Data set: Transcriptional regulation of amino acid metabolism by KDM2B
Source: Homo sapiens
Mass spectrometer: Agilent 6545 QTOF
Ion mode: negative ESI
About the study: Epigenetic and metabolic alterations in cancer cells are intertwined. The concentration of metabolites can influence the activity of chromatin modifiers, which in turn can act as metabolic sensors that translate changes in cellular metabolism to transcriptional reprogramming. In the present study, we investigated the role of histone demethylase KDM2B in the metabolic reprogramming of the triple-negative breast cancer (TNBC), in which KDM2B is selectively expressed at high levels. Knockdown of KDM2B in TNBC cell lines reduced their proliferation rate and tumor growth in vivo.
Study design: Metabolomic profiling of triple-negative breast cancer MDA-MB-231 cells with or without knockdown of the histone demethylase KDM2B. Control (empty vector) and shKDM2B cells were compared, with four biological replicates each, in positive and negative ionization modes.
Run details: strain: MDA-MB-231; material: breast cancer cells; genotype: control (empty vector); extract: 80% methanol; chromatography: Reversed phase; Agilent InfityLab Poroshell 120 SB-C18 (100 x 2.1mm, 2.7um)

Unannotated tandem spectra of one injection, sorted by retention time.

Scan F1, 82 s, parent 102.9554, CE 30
97.724:999

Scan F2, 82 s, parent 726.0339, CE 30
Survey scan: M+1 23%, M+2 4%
78.957:182 92.927:166 94.924:131 96.968:102 158.925:35 198.918:174 216.927:73 240.927:152 262.010:42 272.958:43 282.037:193 300.048:108 300.948:83 312.953:124 323.030:78 362.003:78 363.964:35 381.973:71 383.985:60 384.986:183 393.071:49 401.994:999 402.996:142 424.974:521 434.024:35 444.004:372 445.009:38 495.025:303 513.031:86 516.031:53 549.033:64 585.050:420 586.058:49 606.083:235 628.062:958 629.066:143

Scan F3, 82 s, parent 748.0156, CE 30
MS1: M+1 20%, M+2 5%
78.957:214 92.927:167 94.924:116 96.968:85 198.916:220 216.926:131 238.911:317 240.928:146 262.910:503 280.854:57 282.037:275 300.948:92 312.946:134 322.929:259 323.030:83 331.933:67 355.932:116 363.957:107 373.945:60 381.973:77 383.985:90 401.994:999 415.955:95 424.975:519 444.005:369 465.989:76 495.014:289 513.031:84 516.031:75 535.007:63 549.033:63 585.050:386 607.030:136 628.061:978 629.064:129 650.032:91

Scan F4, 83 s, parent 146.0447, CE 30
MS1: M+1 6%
55.998:91 102.054:999 128.034:555 146.044:339

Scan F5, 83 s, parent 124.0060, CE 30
54.373:83 72.954:97 79.956:687 94.435:86 108.775:83 120.374:97 124.006:999

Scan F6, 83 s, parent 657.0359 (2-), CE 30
92.927:275 94.924:197 96.968:263 158.925:214 176.934:193 198.916:147 216.927:95 238.911:214 240.928:161 262.909:398 282.036:408 300.049:456 300.948:101 312.953:114 317.980:134 322.930:294 355.932:81 362.003:143 363.957:97 380.012:77 383.985:82 401.993:804 415.955:89 424.973:343 444.004:307 495.011:185 516.031:95 535.014:171 539.070:539 540.066:107 585.052:387 607.023:382 628.063:999 629.064:134 650.031:355 651.039:99

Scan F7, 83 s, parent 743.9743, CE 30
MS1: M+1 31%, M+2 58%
71.889:111 78.957:162 92.927:448 94.924:174 96.968:63 238.912:315 262.909:572 278.860:792 282.037:128 296.870:80 303.941:65 320.871:999 322.930:450 331.933:71 350.879:80 355.933:107 363.957:160 364.742:87 373.945:139 383.116:66 401.995:414 402.997:65 413.895:201 415.955:77 423.979:91 444.005:150 459.961:110 474.020:83 516.999:126 535.018:178 545.185:76 585.050:75 589.030:78 607.030:380 628.063:136 650.033:256

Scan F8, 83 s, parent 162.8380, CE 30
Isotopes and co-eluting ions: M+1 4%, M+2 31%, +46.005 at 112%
58.028:17 86.023:46 88.039:48 94.924:167 104.034:15 105.018:274 118.049:12 118.992:25 132.030:86 139.138:11 162.838:999

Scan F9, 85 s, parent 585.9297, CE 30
77.916:22 78.957:239 92.927:60 94.924:20 96.968:59 134.045:188 158.925:98 176.935:52 198.916:38 210.999:105 240.928:42 256.901:23 278.860:21 294.939:70 300.869:42 312.947:72 323.030:62 328.043:94 346.054:163 347.058:20 392.894:35 408.016:55 414.896:191 424.975:37 429.996:999 430.996:84 448.006:151 449.007:22 505.985:79 531.943:116 549.951:163

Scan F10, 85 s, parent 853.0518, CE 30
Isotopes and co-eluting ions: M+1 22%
78.957:148 134.045:316 158.925:357 272.958:47 290.969:27 328.044:351 329.048:26 408.008:165 426.024:999 427.026:74

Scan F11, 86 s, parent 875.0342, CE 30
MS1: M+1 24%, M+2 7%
78.957:225 134.047:465 158.925:618 176.935:58 272.958:57 294.939:61 328.044:357 329.049:28 346.054:46 408.015:320 409.019:23 426.023:999 427.024:79 429.995:811 430.996:47 509.960:87 527.975:217

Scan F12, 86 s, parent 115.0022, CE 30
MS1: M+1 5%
69.878:217 71.012:999 72.016:39 115.003:133

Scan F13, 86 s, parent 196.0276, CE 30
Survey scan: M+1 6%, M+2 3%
78.957:31 79.955:13 80.964:10 96.968:12 106.979:21 124.006:128 152.001:128 160.840:5 196.029:999

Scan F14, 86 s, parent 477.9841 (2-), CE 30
68.440:28 69.788:150 72.045:30 78.957:604 96.968:89 97.724:54 115.003:110 133.013:818 134.047:199 152.847:31 158.925:240 170.290:34 194.075:39 233.499:31 280.859:62 302.006:34 322.047:52 323.029:151 328.050:109 346.054:165 347.217:32 408.008:56 426.021:179 529.948:999 530.945:78 591.902:163 609.909:169 779.029:42

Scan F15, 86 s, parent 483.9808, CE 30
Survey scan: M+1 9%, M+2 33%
78.957:260 128.035:36 134.046:94 143.044:32 150.022:31 158.925:440 176.935:46 198.916:39 210.999:62 238.890:33 272.958:59 294.939:105 312.947:792 313.953:24 328.044:67 346.054:330 384.985:92 402.997:49 408.008:23 426.024:97 429.996:466 430.995:34 448.007:999 449.008:76

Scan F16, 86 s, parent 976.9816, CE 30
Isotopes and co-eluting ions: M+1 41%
70.879:42 78.957:115 133.013:37 134.046:171 158.925:361 211.002:21 260.872:116 272.958:41 282.856:50 300.869:50 328.043:142 346.054:39 362.820:231 396.891:59 408.008:155 414.903:30 426.023:336 427.026:45 429.994:160 509.958:163 531.944:999 532.943:73 611.914:24 629.916:119 655.871:23 673.886:32

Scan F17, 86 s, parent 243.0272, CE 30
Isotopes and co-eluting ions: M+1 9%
78.957:999 96.968:24 114.055:58 128.034:25 132.029:25 133.013:58 171.005:22 199.108:39 225.087:41 243.028:350

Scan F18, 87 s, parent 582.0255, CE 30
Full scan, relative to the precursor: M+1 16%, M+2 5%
78.957:294 96.968:33 133.013:90 134.046:214 158.924:171 198.918:57 211.002:37 272.958:27 294.939:83 312.952:668 313.953:32 328.043:150 346.054:425 347.059:49 408.016:81 426.023:348 429.995:435 430.995:53 448.006:999 449.006:114 545.947:34

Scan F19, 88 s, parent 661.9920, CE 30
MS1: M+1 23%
78.957:78 94.924:27 133.013:28 134.047:49 158.925:305 176.935:48 180.907:24 196.029:27 272.958:29 294.939:79 323.030:26 328.044:51 344.042:27 346.054:28 392.916:34 408.008:122 426.025:92 429.995:999 430.998:80 442.015:27 448.007:39 509.960:94 527.975:160

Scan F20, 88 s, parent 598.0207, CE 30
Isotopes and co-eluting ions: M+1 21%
72.951:57 78.957:308 82.981:53 96.968:74 133.013:114 134.045:88 150.042:94 158.925:112 180.907:224 188.913:38 193.081:41 193.950:43 230.079:47 240.924:48 312.953:441 323.030:93 344.042:191 362.048:158 366.021:77 426.024:63 442.015:145 445.991:403 459.381:50 464.001:999 465.008:61 503.157:45 551.922:265 569.941:201

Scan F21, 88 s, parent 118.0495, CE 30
72.007:999 72.992:619 74.023:989

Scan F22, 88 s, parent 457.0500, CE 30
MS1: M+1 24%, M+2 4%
78.957:409 92.927:33 96.968:273 111.019:33 128.034:25 133.013:95 138.979:31 146.044:26 150.979:35 158.925:72 176.935:58 211.000:106 214.949:27 270.912:26 280.021:98 323.030:999 324.029:38 377.078:24 384.986:30

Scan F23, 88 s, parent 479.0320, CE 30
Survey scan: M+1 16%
78.957:504 88.093:28 92.927:31 96.968:395 111.019:36 113.022:130 115.003:123 131.034:42 131.932:31 133.013:669 150.979:45 190.971:43 211.003:143 260.892:30 280.021:102 302.005:305 323.030:999 324.035:42 345.012:118 362.048:39 375.410:36 380.730:32

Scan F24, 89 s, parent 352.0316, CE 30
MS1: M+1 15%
59.062:24 71.012:29 72.950:23 92.927:89 94.924:54 115.003:167 133.013:999 134.016:30 196.029:645 228.174:26 234.869:51 296.327:24 297.152:26

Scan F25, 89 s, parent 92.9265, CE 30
53.639:13 71.893:15 72.389:16 76.751:14 86.238:15 92.927:999

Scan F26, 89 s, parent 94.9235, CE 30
54.491:12 70.463:57 70.693:13 83.476:14 94.924:999

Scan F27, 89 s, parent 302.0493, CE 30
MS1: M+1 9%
69.956:46 78.957:71 92.927:45 96.968:52 110.023:21 115.003:130 133.013:999 146.044:35 196.029:21 234.869:23 242.081:21

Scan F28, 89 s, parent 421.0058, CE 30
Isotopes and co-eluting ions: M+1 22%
55.923:50 72.051:67 78.957:369 94.924:54 96.968:273 111.142:46 133.013:110 138.979:57 192.990:45 211.002:113 280.021:101 323.030:999 360.973:52 379.914:57

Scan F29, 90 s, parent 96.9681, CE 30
78.957:999

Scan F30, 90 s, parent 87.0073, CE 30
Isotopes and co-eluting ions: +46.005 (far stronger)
55.395:223 60.099:231 62.689:251 70.097:648 87.007:999
